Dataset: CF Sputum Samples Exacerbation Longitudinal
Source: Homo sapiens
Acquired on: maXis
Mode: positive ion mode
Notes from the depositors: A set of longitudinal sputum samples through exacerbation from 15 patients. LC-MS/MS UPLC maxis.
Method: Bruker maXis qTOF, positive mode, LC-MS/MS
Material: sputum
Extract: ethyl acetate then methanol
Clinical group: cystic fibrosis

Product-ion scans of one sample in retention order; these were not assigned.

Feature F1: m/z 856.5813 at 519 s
184.074;100
200.957;21
283.036;24
336.947;19
393.309;27
468.841;20
497.211;20
557.336;24
566.166;20
686.422;20
728.098;21
735.425;19
790.569;19
790.613;21
811.609;23
854.427;19
854.739;21
856.583;88

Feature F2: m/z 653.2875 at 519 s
135.003;29
149.061;31
158.969;34
219.177;29
292.223;36
296.913;30
317.147;32
320.273;37
353.006;32
355.141;34
405.183;31
518.759;30
538.322;34
541.168;35
580.836;28
594.052;33
597.223;100
598.220;36

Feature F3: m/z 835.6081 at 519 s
146.986;17
184.076;33
236.238;46
264.277;14
282.281;17
430.927;13
462.470;14
474.463;19
474.524;11
475.467;13
475.498;22
492.483;100
493.488;24
653.549;10
776.575;11
777.595;11
790.542;11
816.583;15

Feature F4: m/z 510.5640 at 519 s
135.003;21
243.298;15
247.138;19
254.285;17
255.285;17
258.290;18
266.286;21
286.314;22
315.055;21
321.910;14
336.366;19
347.168;14
362.856;14
464.357;15
479.833;17
492.554;16
495.571;14
510.567;100

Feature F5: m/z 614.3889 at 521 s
126.055;33
138.057;93
144.064;12
168.067;96
186.077;50
189.088;23
204.089;81
249.179;13
264.270;33
366.146;52
367.148;20
368.156;12
413.327;12
462.853;13
503.501;24
512.829;15
520.511;100
521.516;31

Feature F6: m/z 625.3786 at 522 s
264.270;100
265.274;12
303.104;11
381.312;12
497.251;12
502.509;27
503.503;19
504.519;14
506.543;13
520.495;12
520.521;15
540.800;14
560.606;12
566.825;12
616.375;41
616.880;31
617.378;21
622.038;22

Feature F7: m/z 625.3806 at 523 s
104.108;15
135.118;17
150.977;17
168.067;14
186.073;16
264.273;100
265.270;27
497.255;17
502.501;31
503.508;20
520.514;32
543.492;14
578.785;19
616.381;29
616.882;35
617.383;24
622.024;17
623.011;16

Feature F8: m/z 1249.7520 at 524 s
269.132;27
349.147;35
585.777;28
660.839;31
672.452;26
768.616;30
790.571;31
844.728;31
903.657;28
939.622;34
1045.684;27
1114.868;33
1130.398;37
1133.980;31
1143.120;50
1143.194;34
1162.146;43
1249.749;100

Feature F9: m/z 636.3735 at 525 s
158.965;40
218.939;22
226.954;100
228.954;27
235.136;22
256.087;23
261.196;29
275.170;21
293.010;22
294.937;30
362.949;54
366.148;29
430.896;33
489.890;24
598.411;24
633.469;24
634.368;22
636.376;23

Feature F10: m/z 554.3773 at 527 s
119.086;32
129.008;27
167.077;21
195.121;24
216.923;27
226.945;28
253.150;22
281.939;23
292.911;22
313.267;29
409.166;29
439.344;26
472.255;24
474.876;22
483.878;29
486.903;25
551.633;23
554.380;100

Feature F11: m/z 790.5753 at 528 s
184.075;100
185.078;12
186.082;6
339.292;5
411.327;5
543.799;5
605.552;9
606.548;8
667.481;6
688.896;5
725.574;11
731.509;13
732.517;9
735.519;6
754.551;5
788.512;7
788.643;5
790.577;14

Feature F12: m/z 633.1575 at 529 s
104.106;31
139.035;37
166.093;33
186.068;41
226.947;80
264.273;29
265.108;28
288.936;45
292.906;33
302.155;36
362.235;30
362.921;29
362.951;51
430.921;33
449.793;28
499.370;30
574.693;31
633.152;100

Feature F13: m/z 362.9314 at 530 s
109.097;19
158.966;100
159.969;20
226.953;61
227.952;23
239.092;18
267.271;16
285.289;37
286.276;18
300.890;23
323.224;30
324.221;19
326.242;25
341.240;50
345.246;22
352.872;19
359.261;41
361.273;29

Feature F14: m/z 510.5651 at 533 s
144.110;6
161.096;7
215.124;7
240.926;6
254.292;17
255.289;22
259.279;9
267.121;7
344.843;7
359.260;6
362.258;6
406.249;7
408.828;9
422.821;10
474.321;6
492.561;9
493.558;10
510.565;100

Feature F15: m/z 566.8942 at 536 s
158.965;35
181.048;19
226.952;100
227.958;14
237.114;14
238.996;11
288.922;11
298.881;14
311.171;11
315.003;10
322.857;11
323.870;12
355.254;16
362.932;11
390.854;14
402.851;11
527.375;15
533.310;10

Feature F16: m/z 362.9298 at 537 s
124.998;97
158.966;76
226.953;74
230.052;26
231.058;64
274.147;69
282.879;78
300.894;81
301.129;100
327.231;71
357.922;29
359.252;79

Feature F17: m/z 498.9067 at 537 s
90.980;25
136.117;28
158.965;100
172.125;23
216.920;24
226.953;96
272.308;25
276.959;30
333.151;28
345.845;31
359.260;24
363.224;32
364.211;23
430.343;23
441.399;29
450.257;26
458.330;33
497.313;25

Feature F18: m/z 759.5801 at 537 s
124.998;6
184.038;5
184.076;100
185.078;10
186.083;7
200.956;7
276.293;6
326.278;6
330.262;5
339.281;7
440.213;5
494.322;6
551.511;5
572.488;5
581.263;5
607.780;6
697.476;6
759.578;11

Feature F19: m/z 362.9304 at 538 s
90.978;52
92.978;38
112.987;39
138.969;26
158.965;100
165.112;24
226.954;30
227.958;26
229.002;30
231.067;27
234.163;28
269.279;26
277.174;23
292.162;34
300.895;37
323.222;21
327.112;38
361.258;31

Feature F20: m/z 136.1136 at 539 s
91.052;22
93.059;33
94.065;25
106.073;25
107.074;28
117.070;21
120.082;55
121.089;90
121.152;30
122.093;40
134.095;39
136.112;100

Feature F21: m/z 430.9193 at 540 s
90.978;59
149.144;44
158.966;100
171.119;30
180.978;29
181.032;35
184.081;31
200.005;30
226.951;29
227.949;27
237.218;23
239.046;27
266.075;33
307.137;22
311.298;22
331.239;33
339.872;23
429.326;36

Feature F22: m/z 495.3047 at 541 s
135.118;8
158.969;10
206.986;6
226.953;17
240.919;7
256.887;8
267.141;6
281.184;10
294.941;6
297.136;9
309.124;6
313.986;7
314.882;6
319.035;6
344.862;8
401.845;10
402.855;6
495.305;100

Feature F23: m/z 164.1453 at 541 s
118.048;26
120.080;41
121.088;46
134.098;79
135.105;100
136.112;32
146.099;29
149.118;67
150.126;34

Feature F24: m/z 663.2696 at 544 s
142.953;18
276.184;13
330.899;14
379.872;12
496.803;15
509.184;14
510.191;21
545.866;13
565.254;19
566.248;22
611.426;14
621.317;100
622.322;36
623.325;12
643.301;39
644.299;12
660.267;14
661.272;50

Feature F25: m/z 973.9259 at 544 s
226.953;2
349.184;3
353.186;2
597.025;3
621.309;6
623.200;3
638.357;2
643.014;3
643.299;100
644.305;46
645.302;11
659.268;3
661.302;7
663.246;3
702.856;3
896.230;2
914.445;3
917.662;3

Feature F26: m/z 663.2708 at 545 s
249.082;20
280.111;22
391.314;19
430.934;20
435.390;19
509.175;21
565.251;30
567.374;17
621.314;100
622.321;64
641.819;17
643.140;18
643.302;25
644.296;33
660.279;29
661.273;22
661.485;17
663.273;23

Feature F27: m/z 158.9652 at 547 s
118.065;44
130.070;50
144.076;59
145.081;47
146.086;39
157.090;100

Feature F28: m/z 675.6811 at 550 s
97.105;21
121.099;24
128.953;24
158.969;31
169.048;22
184.076;41
200.952;40
226.956;34
264.271;32
270.979;20
282.273;22
294.941;19
321.321;23
337.102;21
337.246;23
338.108;23
338.342;100
339.350;22

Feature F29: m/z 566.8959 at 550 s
104.110;26
129.053;24
145.100;21
158.967;79
173.132;22
183.059;19
209.087;18
218.109;16
226.952;100
240.914;18
251.096;22
255.225;20
300.894;16
315.911;21
318.903;19
341.312;17
362.860;17
528.509;17

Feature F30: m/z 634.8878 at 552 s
121.027;11
158.967;19
174.957;10
209.084;10
226.953;100
227.951;13
230.931;15
277.184;19
294.958;14
296.115;10
362.941;11
428.269;12
464.897;10
468.828;11
483.388;10
516.884;11
617.484;12
633.166;10

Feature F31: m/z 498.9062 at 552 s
116.054;10
144.928;18
156.139;11
158.965;100
161.018;11
184.979;14
226.955;50
250.179;13
252.147;10
258.280;11
271.150;9
298.840;10
322.869;9
392.398;10
407.807;13
457.073;10
497.207;13
497.376;15

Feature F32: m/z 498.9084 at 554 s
90.978;21
119.995;27
152.106;20
158.966;100
161.091;21
224.943;18
226.955;91
235.136;20
240.133;21
255.123;21
270.282;26
278.916;26
293.143;19
298.919;18
331.232;22
347.172;17
442.286;29
467.222;24

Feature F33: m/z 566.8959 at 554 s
104.108;13
129.057;9
133.097;14
158.019;11
158.964;19
189.121;12
226.954;100
239.246;12
248.921;8
269.135;12
290.169;11
322.877;11
410.891;12
429.340;12
520.810;12
528.573;10
552.732;8
565.341;21

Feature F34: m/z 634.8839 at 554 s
90.974;17
150.131;13
158.969;36
168.931;15
207.172;11
226.955;100
251.096;15
268.274;15
294.943;12
296.269;12
304.929;16
323.361;13
362.936;18
430.302;12
430.987;12
518.274;11
563.362;11
570.783;13

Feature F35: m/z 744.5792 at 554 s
135.007;7
164.012;7
184.076;100
184.111;6
336.931;7
337.278;8
363.300;6
404.917;6
472.910;10
563.801;6
575.510;5
585.079;5
603.544;41
604.550;7
605.575;8
608.738;6
683.498;7
742.587;9

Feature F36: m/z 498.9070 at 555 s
90.976;15
125.002;14
128.148;14
158.966;100
222.909;12
226.952;61
230.079;11
237.111;18
248.940;17
297.270;9
300.892;16
309.177;14
317.207;14
322.864;16
460.330;16
497.291;8
497.345;5

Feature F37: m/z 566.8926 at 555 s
104.106;15
123.045;14
158.965;40
163.116;8
174.139;9
220.104;7
226.955;100
227.958;13
246.910;12
279.126;12
294.944;9
344.858;12
365.146;21
379.174;6
390.858;18
532.841;7
551.427;12
565.340;22

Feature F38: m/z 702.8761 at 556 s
158.964;16
179.066;14
184.076;100
184.111;15
185.087;13
218.109;17
226.954;78
279.272;24
294.943;14
339.295;33
362.926;49
364.264;13
411.202;13
425.305;15
430.916;17
438.506;22
577.684;16
669.462;15

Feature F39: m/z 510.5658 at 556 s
142.941;21
174.939;14
198.132;10
248.171;15
254.282;19
259.285;14
268.304;13
280.301;12
282.315;18
286.312;19
289.119;11
305.162;11
429.320;10
441.299;11
467.204;12
492.550;14
508.332;10
510.567;100

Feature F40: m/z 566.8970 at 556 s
158.914;12
158.970;14
226.953;100
227.952;12
236.141;16
249.148;11
283.120;15
294.944;25
322.861;12
340.907;12
343.038;14
364.872;12
368.901;21
373.249;14
390.862;11
564.349;16
565.172;13
565.290;12

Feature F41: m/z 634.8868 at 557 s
151.146;13
225.223;12
226.954;100
239.138;13
294.712;13
305.183;12
314.148;12
326.141;10
346.167;13
390.842;10
425.407;11
429.175;12
432.186;11
444.335;10
476.460;10
495.770;11
496.462;12
631.524;13

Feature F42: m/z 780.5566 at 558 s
109.110;29
123.120;27
153.092;28
184.075;100
185.079;43
185.141;32
196.020;32
226.951;55
320.344;35
361.279;100
362.278;41
372.899;40
386.276;32
418.319;45
598.488;27
637.564;68
721.480;72
780.554;79

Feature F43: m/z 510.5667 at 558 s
142.846;13
142.939;27
142.963;12
151.111;10
236.165;9
238.127;13
254.289;11
276.118;9
282.315;11
287.324;10
312.883;12
343.835;9
369.356;9
404.798;9
466.263;11
492.552;15
493.563;15
510.565;100

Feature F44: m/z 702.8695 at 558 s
132.994;16
158.965;18
184.076;100
226.953;82
226.983;19
294.968;15
322.875;20
339.294;42
340.290;14
362.933;25
390.852;18
430.915;32
437.232;20
483.550;17
524.832;15
563.534;14
564.537;17
605.575;18

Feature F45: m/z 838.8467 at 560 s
184.074;80
226.956;100
238.873;29
336.936;36
354.909;28
362.934;26
363.289;28
365.313;26
430.922;75
472.376;33
496.138;27
498.899;34
726.590;26
768.557;67
769.384;27
769.586;52
774.546;27
836.657;55

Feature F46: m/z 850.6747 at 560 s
146.980;15
184.075;100
185.082;16
226.958;22
266.146;15
306.899;13
506.924;14
693.815;14
698.746;19
703.695;14
722.470;17
780.563;34
781.562;23
794.644;15
822.646;15
847.646;18
848.676;15
850.664;18

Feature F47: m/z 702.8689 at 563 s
164.013;14
184.075;100
226.951;69
227.962;13
294.941;17
336.932;13
339.293;23
362.337;14
362.933;30
429.287;15
430.913;15
470.100;16
538.877;13
539.833;14
569.809;13
576.498;13
632.785;14
700.431;13

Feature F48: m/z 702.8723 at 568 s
125.002;14
155.014;12
184.076;45
226.954;100
252.283;16
265.257;12
266.292;14
294.942;24
337.269;13
339.288;15
362.932;13
430.912;12
435.249;14
486.837;16
516.462;11
581.239;13
640.463;12
665.026;14

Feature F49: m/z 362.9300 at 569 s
158.963;100
159.964;51
162.994;29
212.915;7
226.952;81
230.070;48
240.059;61
300.882;93
329.149;36
345.157;65
345.194;52
346.167;72

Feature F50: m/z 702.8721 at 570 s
158.966;28
184.078;74
218.948;25
223.129;22
226.955;100
227.956;33
233.910;19
266.312;21
283.120;21
339.298;39
362.931;70
364.268;19
430.924;19
515.057;22
517.146;25
563.475;24
564.551;21
581.829;27

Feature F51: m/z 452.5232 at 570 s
124.942;9
126.936;4
158.969;5
197.133;7
200.955;7
214.256;16
257.299;8
277.154;8
282.873;8
322.875;7
344.862;6
371.171;9
413.273;10
428.273;6
435.220;4
449.287;7
450.430;7
452.522;100

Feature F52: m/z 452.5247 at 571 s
173.072;10
221.112;6
227.136;7
228.274;8
242.297;9
254.910;6
259.141;8
315.165;5
317.186;6
335.863;9
337.202;10
371.160;6
383.289;7
408.458;11
411.242;7
413.271;8
414.279;6
452.523;100

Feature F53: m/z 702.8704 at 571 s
111.117;10
150.127;8
158.963;9
184.073;13
197.080;9
226.954;100
294.950;13
302.221;8
311.150;10
338.278;9
361.864;9
362.933;32
364.937;8
432.994;10
498.913;9
519.443;9
639.456;8
640.493;9

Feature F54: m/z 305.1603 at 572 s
91.057;100
212.245;44
271.134;34
275.166;31
305.159;88

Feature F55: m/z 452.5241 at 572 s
127.071;9
129.988;7
153.053;10
227.010;7
228.274;7
229.283;11
242.291;6
252.916;6
315.080;6
324.300;5
324.830;4
337.195;7
351.222;5
386.804;6
389.180;7
413.206;10
436.500;5
452.523;100

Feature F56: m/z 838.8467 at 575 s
184.075;82
226.952;66
286.954;43
363.941;40
430.921;100
431.917;35
432.911;40
461.338;38
511.342;36
540.310;35
573.778;37
577.526;33
639.466;39
735.792;36
768.578;36
769.615;51
770.595;36
836.606;41

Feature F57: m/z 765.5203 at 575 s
125.002;19
184.072;100
184.224;16
226.950;27
270.983;17
321.154;18
445.120;19
446.889;21
495.168;16
537.810;20
630.774;16
639.459;26
697.539;58
698.524;17
699.523;19
707.485;19
708.506;22
709.480;20

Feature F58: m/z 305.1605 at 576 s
91.052;19
212.241;26
289.163;16
305.159;100

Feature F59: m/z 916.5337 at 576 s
175.033;17
226.956;23
243.969;21
362.936;16
370.869;18
441.291;17
506.986;16
560.861;18
572.544;26
602.840;16
657.748;17
721.460;19
722.507;18
780.560;100
781.563;40
782.561;22
817.590;16
849.548;20

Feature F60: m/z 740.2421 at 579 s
184.077;42
200.956;12
226.952;18
265.968;13
306.286;12
312.239;12
381.306;10
400.936;18
404.905;14
535.515;11
681.498;26
683.494;11
699.216;100
700.223;42
701.206;76
702.215;26
737.640;12
738.554;18

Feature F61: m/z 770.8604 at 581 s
120.965;7
122.977;7
125.000;6
127.152;7
164.013;9
184.076;100
186.079;10
195.005;32
226.955;43
294.938;10
307.302;11
362.931;18
430.917;10
699.546;8
709.522;10
731.508;19
767.595;9
768.541;8

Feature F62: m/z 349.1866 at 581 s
111.844;3
189.069;6
226.048;30
349.191;100

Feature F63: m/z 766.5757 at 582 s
158.970;23
164.008;21
184.076;100
218.927;13
226.953;39
240.920;14
294.942;15
379.143;14
430.922;13
514.463;17
638.444;14
639.476;14
697.527;16
699.546;14
707.505;16
709.533;17
711.960;14
766.578;28

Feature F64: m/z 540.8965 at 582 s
123.043;56
125.133;46
135.004;30
137.055;32
200.953;100
226.949;39
228.139;37
240.920;39
242.920;33
265.958;36
286.297;37
472.260;46
473.814;32
481.333;37
502.497;39
537.590;32
538.433;37
538.623;41

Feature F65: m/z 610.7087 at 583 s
144.078;35
149.095;33
200.954;100
221.120;28
226.955;65
250.129;28
265.134;30
268.947;35
268.974;32
270.981;25
276.929;27
336.933;75
404.913;35
455.501;29
472.908;45
540.890;28
604.121;27
607.530;27

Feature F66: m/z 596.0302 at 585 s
104.108;32
158.969;33
166.088;35
221.123;57
226.951;36
235.804;27
254.145;35
257.931;41
289.071;28
336.924;36
381.293;34
462.908;28
488.899;29
497.211;31
497.286;72
498.283;34
538.826;34
596.028;100

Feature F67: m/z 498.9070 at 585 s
158.966;100
159.972;11
162.027;11
176.979;13
200.952;8
226.954;73
236.138;8
240.917;11
265.105;10
279.159;8
322.871;10
339.285;12
455.097;7
456.346;8
496.400;10
496.542;8
496.825;7
497.278;7

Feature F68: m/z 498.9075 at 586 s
90.978;12
158.966;100
160.047;13
174.110;12
210.084;13
218.942;14
226.954;57
229.240;10
251.093;9
271.131;9
272.229;13
309.849;11
322.864;12
366.913;9
447.188;10
496.510;21
496.556;28
497.382;9

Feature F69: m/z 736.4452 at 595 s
184.077;35
226.950;100
227.001;25
289.152;55
307.175;25
381.305;24
395.887;28
404.958;25
468.542;41
562.356;25
600.082;26
639.793;27
706.448;62
706.943;81
707.316;36
734.503;27
734.577;25
736.450;43

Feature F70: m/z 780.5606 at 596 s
146.983;21
164.004;17
184.075;100
203.181;16
309.177;16
336.925;22
361.272;30
387.290;28
418.299;18
493.305;16
502.328;20
587.353;18
597.485;33
612.815;16
721.481;46
722.489;36
723.482;16
780.557;79

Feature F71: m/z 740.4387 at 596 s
226.952;53
294.941;20
381.900;23
401.942;28
430.910;32
469.930;19
514.877;24
537.930;19
597.482;23
605.917;21
659.786;20
706.440;100
706.953;49
707.448;27
707.928;29
717.953;22
737.434;21
738.558;31

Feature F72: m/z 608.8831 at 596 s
135.004;16
158.971;17
200.953;100
201.960;16
203.000;15
265.963;31
267.981;16
282.320;23
301.215;21
330.078;16
336.941;22
349.077;15
434.867;20
469.354;17
520.596;18
539.861;16
562.564;15
605.428;15

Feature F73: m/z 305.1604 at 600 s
191.987;29
212.239;69
213.240;43
290.192;29
303.170;12
303.204;45
305.162;100

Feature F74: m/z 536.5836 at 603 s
104.998;32
129.989;43
158.968;78
197.978;27
203.102;30
227.049;38
265.965;100
270.318;39
284.290;39
312.876;34
324.357;41
334.336;40
398.878;35
445.401;44
482.539;32
503.265;33
534.372;34
534.408;31
